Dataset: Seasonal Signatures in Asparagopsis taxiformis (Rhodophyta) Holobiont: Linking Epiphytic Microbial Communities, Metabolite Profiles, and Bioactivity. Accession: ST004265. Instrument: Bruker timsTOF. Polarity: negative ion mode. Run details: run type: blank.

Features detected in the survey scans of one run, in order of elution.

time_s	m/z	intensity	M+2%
662	645.513	2.3e3	-
662	487.269	2.1e3	-
662	732.439	1.7e3	-
662	365.219	1.7e3	-
662	725.456	1.6e3	-
662	736.529	1.6e3	-
664	715.609	9.0e3	-
664	648.312	8.5e3	-
664	668.318	7.4e3	-
664	723.454	5.2e3	-
664	595.453	5.2e3	-
664	241.075	4.2e3	-
664	717.573	1.9e3	-
664	611.564	1.6e3	-
665	126.905	8.4e4	-
665	623.573	5.2e3	-
665	578.515	4.8e3	-
665	641.457	4.6e3	-
665	624.521	4.1e3	-
665	510.263	2.3e3	-
665	845.472	1.9e3	-
665	171.103	1.7e3	-
666	689.580	3.8e4	-
666	306.200	1.1e4	-
666	614.492	3.5e3	43
666	638.537	1.6e3	-
667	311.296	8.4e3	-
667	746.346	2.3e3	-
667	613.328	2.2e3	-
667	692.266	1.8e3	-
667	526.313	1.7e3	-
667	380.714	1.7e3	-
668	299.045	3.1e3	-
668	118.918	2.6e3	-
668	735.527	2.4e3	-
668	760.620	2.4e3	-
668	582.359	2.0e3	-
668	695.547	1.6e3	-
669	423.421	1.1e4	-
669	732.330	2.7e3	-
